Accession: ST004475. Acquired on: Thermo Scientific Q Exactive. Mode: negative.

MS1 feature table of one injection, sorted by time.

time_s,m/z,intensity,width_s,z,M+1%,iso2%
330,133.051,7.5e4,31,-,-,-
330,191.092,5.3e4,27,-,-,-
330,245.845,4.3e4,15,-,-,-
330,142.996,4.1e4,11,-,-,-
331,141.070,3.6e5,3,-,-,-
331,156.912,1.3e5,5,-,-,-
331,74.024,9.6e4,15,-,-,-
331,83.050,4.3e4,6,-,-,-
331,130.061,1.3e5,21,-,-,-
331,179.918,7.9e4,4,-,-,-
331,158.910,5.9e4,2,-,-,-
331,376.906,3.6e4,3,-,-,-
331,76.012,3.2e4,29,-,-,-
332,113.061,3.7e5,3,-,-,-
332,103.957,3.4e5,3,-,-,-
332,105.955,1.7e5,3,-,-,-
332,264.094,1.6e5,2,-,-,-
332,305.160,1.1e5,2,-,-,-
332,168.067,1.1e5,3,-,-,-
332,333.155,1.1e5,3,-,-,-
332,241.108,1.0e5,2,-,-,-
332,299.150,8.9e4,3,-,-,-
332,215.051,8.9e4,3,-,-,-
332,137.061,8.0e4,2,-,-,-
332,347.171,7.8e4,3,-,-,-
332,156.960,6.8e4,8,-,-,-
332,345.192,6.2e4,2,-,-,-
332,153.092,6.0e4,4,-,-,-
332,95.050,5.3e4,4,-,-,-
332,200.054,4.6e4,6,-,-,-
332,363.202,1.8e5,2,-,-,-
332,352.030,1.8e5,3,-,-,-
332,180.957,1.8e5,2,-,-,-
332,385.040,1.5e5,2,-,-,-
332,317.160,1.2e5,3,-,-,-
332,421.244,1.1e5,2,-,-,-
332,361.187,7.7e4,5,-,-,-
332,97.977,7.3e4,4,-,-,-
332,354.028,7.1e4,2,-,-,-
332,134.945,5.6e4,8,-,-,-
332,387.038,5.3e4,2,-,-,-
333,314.980,2.9e5,13,-,-,-
333,157.020,1.7e5,9,-,-,-
333,156.925,8.9e4,4,-,-,-
333,156.958,8.8e4,6,-,-,-
333,354.924,8.7e4,6,-,-,-
333,157.024,8.3e4,5,-,-,-
333,228.064,5.6e4,4,-,-,-
334,410.909,2.4e5,6,-,-,-
334,412.957,2.1e5,9,-,-,-
334,158.057,2.0e5,6,-,-,-
334,312.932,1.9e5,7,-,-,-
334,134.944,1.9e5,7,-,-,-
334,392.937,1.5e5,13,-,-,-
334,510.933,1.5e5,7,-,-,-
334,338.929,1.5e5,7,-,-,-
334,158.970,1.2e5,14,-,-,-
334,240.952,1.1e5,4,-,-,-
334,436.906,9.6e4,5,-,-,-
334,139.976,9.6e4,5,-,-,-
334,614.928,6.9e4,9,-,-,-
334,256.947,6.5e4,3,-,-,-
334,172.985,6.2e4,6,-,-,-
334,159.058,5.4e4,3,-,-,-
334,649.859,4.5e4,4,-,-,-
335,454.918,3.6e5,5,1,6,-
335,452.901,3.3e5,6,-,-,-
335,686.811,3.2e5,5,1,20,51
335,630.902,2.6e5,7,1,24,38
335,550.879,2.5e5,6,1,10,37
335,784.787,2.2e5,5,-,-,-
335,97.977,2.1e5,6,-,-,-
335,842.829,2.0e5,4,-,-,-
335,552.894,1.9e5,5,-,-,-
335,219.006,1.3e5,6,-,-,-
335,258.964,1.3e5,5,-,-,-
335,882.764,1.3e5,5,-,-,-
335,786.785,1.3e5,2,-,-,-
335,239.997,1.2e5,12,-,-,-
335,604.865,1.1e5,4,-,-,-
335,650.853,1.0e5,6,-,-,-
335,392.880,1.0e5,12,-,-,-
335,650.871,1.0e5,5,-,-,-
335,451.228,8.2e4,4,-,-,-
335,940.805,7.7e4,5,-,-,-
335,171.006,6.7e4,3,-,-,-
335,826.854,5.8e4,5,-,-,-
335,450.618,4.7e4,5,-,-,-
335,159.053,3.3e5,7,-,-,-
335,159.965,3.1e5,13,-,-,-
335,352.734,2.1e5,3,-,-,-
335,353.158,2.1e5,6,-,-,-
335,844.828,1.4e5,4,-,-,-
335,328.900,1.1e5,3,-,-,-
335,396.979,1.0e5,5,-,-,-
335,884.762,9.0e4,4,-,-,-
335,942.804,7.6e4,2,-,-,-
335,145.968,7.4e4,3,-,-,-
335,162.019,4.7e4,7,-,-,-
335,355.952,3.9e4,5,-,-,-
335,980.739,3.2e4,5,-,-,-
336,648.855,2.1e5,6,-,-,-
336,728.878,1.1e5,7,-,-,-
336,492.855,5.5e4,5,-,-,-
336,355.157,3.9e4,3,-,-,-
336,159.052,2.9e5,5,-,-,-
336,140.963,2.2e5,5,-,-,-
336,588.834,1.9e5,7,-,-,-
336,353.155,1.7e5,5,-,-,-
336,534.922,1.6e5,7,-,-,-
336,299.002,1.4e5,10,-,-,-
336,590.832,1.1e5,5,-,-,-
336,490.914,9.6e4,7,-,-,-
336,409.914,9.2e4,5,-,-,-
336,450.614,8.2e4,4,-,-,-
336,608.910,7.7e4,5,-,-,-
336,670.836,6.8e4,7,-,-,-
336,453.896,6.1e4,4,-,-,-
336,494.956,5.5e4,5,-,-,-
336,454.925,5.5e4,4,-,-,-
336,768.812,5.3e4,5,-,-,-
337,294.903,9.7e4,9,-,-,-
337,490.857,9.5e4,9,-,-,-
337,454.899,9.3e4,5,-,-,-
337,114.980,9.3e4,8,-,-,-
337,294.960,1.0e5,14,-,-,-
337,254.838,1.0e5,6,-,-,-
337,255.099,1.0e5,9,-,-,-
337,212.957,4.8e4,6,-,-,-
337,730.876,4.0e4,2,-,-,-
339,126.905,1.4e5,2,-,-,-
339,136.017,8.6e4,8,-,-,-
339,437.949,3.8e4,3,-,-,-
339,240.992,1.3e5,12,-,-,-
339,74.024,1.1e5,5,-,-,-
339,217.108,3.3e4,3,-,-,-
340,140.962,1.6e5,7,-,-,-
340,418.974,1.6e5,7,-,-,-
340,516.950,8.5e4,7,-,-,-
340,167.066,4.1e4,7,-,-,-
340,153.092,4.0e4,2,-,-,-
340,184.098,3.9e4,8,-,-,-
340,131.071,9.6e4,11,-,-,-
340,495.281,9.2e4,3,-,-,-
340,411.982,7.1e4,7,-,-,-
340,449.239,6.4e4,5,-,-,-
340,314.005,5.7e4,5,-,-,-
340,509.958,5.1e4,3,-,-,-
340,137.996,4.8e4,6,-,-,-
340,417.213,4.6e4,6,-,-,-
340,166.051,4.6e4,6,-,-,-
340,491.286,4.5e4,3,-,-,-
340,553.322,3.2e4,7,-,-,-
341,363.202,2.3e5,4,-,-,-
341,180.957,1.6e5,5,-,-,-
341,130.061,1.6e5,11,-,-,-
341,150.002,1.5e5,18,-,-,-
341,375.202,1.3e5,4,-,-,-
341,333.155,1.3e5,3,-,-,-
341,169.087,1.3e5,13,-,-,-
341,98.025,1.2e5,10,-,-,-
341,419.229,1.1e5,3,-,-,-
341,519.347,1.1e5,6,1,31,-
341,111.045,9.8e4,6,-,-,-
341,137.061,9.6e4,5,-,-,-
341,352.213,9.6e4,4,-,-,-
341,241.108,9.4e4,4,-,-,-
341,433.244,9.4e4,4,-,-,-
341,393.213,8.0e4,3,-,-,-
341,273.134,7.5e4,4,-,-,-
341,321.155,7.4e4,5,-,-,-
341,331.176,7.0e4,5,-,-,-
341,347.171,7.0e4,4,-,-,-
341,243.124,6.8e4,7,-,-,-
341,377.218,6.7e4,5,-,-,-
341,535.312,6.6e4,4,-,-,-
341,221.155,6.5e4,2,-,-,-
341,315.145,6.5e4,4,-,-,-
341,122.061,6.4e4,6,-,-,-
341,97.029,6.0e4,9,-,-,-
341,239.060,5.9e4,10,-,-,-
341,451.254,5.7e4,4,-,-,-
341,261.134,5.6e4,3,-,-,-
341,151.051,5.5e4,7,-,-,-
341,153.056,5.5e4,7,-,-,-
341,153.092,5.4e4,3,-,-,-
341,201.077,5.3e4,8,-,-,-
341,415.234,5.3e4,3,-,-,-
341,359.207,5.3e4,3,-,-,-
341,235.974,5.3e4,8,-,-,-
341,435.223,5.2e4,3,-,-,-
341,459.260,4.9e4,3,-,-,-
341,102.020,4.8e4,6,-,-,-
341,213.113,4.8e4,3,-,-,-
341,159.102,4.8e4,8,-,-,-
341,493.265,4.7e4,4,-,-,-
341,519.317,4.6e4,4,-,-,-
341,72.993,4.5e4,9,-,-,-
341,333.192,4.3e4,4,-,-,-
341,303.145,3.8e4,5,-,-,-
